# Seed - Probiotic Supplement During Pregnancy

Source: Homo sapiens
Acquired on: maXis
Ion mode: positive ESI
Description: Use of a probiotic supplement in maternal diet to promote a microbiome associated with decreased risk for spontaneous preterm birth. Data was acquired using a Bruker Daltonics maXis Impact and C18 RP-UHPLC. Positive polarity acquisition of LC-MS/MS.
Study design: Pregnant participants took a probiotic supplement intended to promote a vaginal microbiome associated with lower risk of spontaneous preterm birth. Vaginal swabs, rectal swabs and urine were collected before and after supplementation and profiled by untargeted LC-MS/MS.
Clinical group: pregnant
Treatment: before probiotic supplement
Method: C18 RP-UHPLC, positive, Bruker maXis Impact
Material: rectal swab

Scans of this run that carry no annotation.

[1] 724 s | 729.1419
609.342: 3 | 610.341: 3 | 705.800: 2 | 706.146: 87 | 706.479: 100 | 706.815: 56 | 707.150: 30 | 707.484: 10 | 707.815: 5 | 725.491: 3

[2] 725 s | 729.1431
705.817: 3 | 706.146: 84 | 706.480: 100 | 706.816: 71 | 707.149: 33 | 707.483: 12 | 707.813: 4 | 725.490: 5 | 725.824: 3

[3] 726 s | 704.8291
365.135: 100 | 380.248: 33 | 409.264: 28 | 438.288: 42 | 447.292: 35 | 467.308: 33 | 554.375: 35 | 686.799: 40 | 687.133: 32 | 687.469: 41

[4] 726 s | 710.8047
365.134: 4 | 687.133: 3 | 706.486: 5 | 706.814: 19 | 707.149: 100 | 707.483: 67 | 707.817: 28 | 708.153: 9 | 708.487: 4 | 710.805: 11

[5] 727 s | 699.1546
351.224: 43 | 380.245: 83 | 409.266: 81 | 438.287: 100 | 438.791: 48 | 447.293: 56 | 467.307: 97 | 496.329: 66 | 496.831: 47 | 525.349: 56

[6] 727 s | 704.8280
365.136: 91 | 380.247: 57 | 380.748: 44 | 409.262: 47 | 438.288: 74 | 447.293: 60 | 467.310: 63 | 496.331: 100 | 686.802: 42 | 687.134: 53

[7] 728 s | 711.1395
686.798: 7 | 687.469: 4 | 706.481: 5 | 706.817: 12 | 707.151: 29 | 707.485: 100 | 707.817: 52 | 708.153: 31 | 708.483: 5 | 711.141: 39

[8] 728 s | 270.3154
186.221: 36 | 270.315: 100

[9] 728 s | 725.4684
216.925: 3 | 706.147: 81 | 706.482: 100 | 706.817: 70 | 707.147: 23 | 707.484: 7

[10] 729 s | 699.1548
380.246: 72 | 389.252: 56 | 409.267: 85 | 438.288: 89 | 438.790: 54 | 447.293: 57 | 467.309: 100 | 496.329: 70 | 496.833: 42 | 525.350: 62

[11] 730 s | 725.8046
158.965: 2 | 216.922: 4 | 226.951: 3 | 706.146: 98 | 706.482: 100 | 706.816: 57 | 707.148: 26 | 707.492: 7

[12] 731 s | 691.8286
90.977: 7 | 108.087: 7 | 158.965: 32 | 175.131: 7 | 200.952: 9 | 216.923: 51 | 218.917: 11 | 226.952: 100 | 352.897: 16 | 420.884: 7

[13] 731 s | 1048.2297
158.965: 3 | 200.955: 2 | 226.952: 16 | 336.931: 1 | 352.894: 1 | 362.926: 3 | 420.885: 1 | 430.909: 1 | 1019.190: 1 | 1048.229: 100
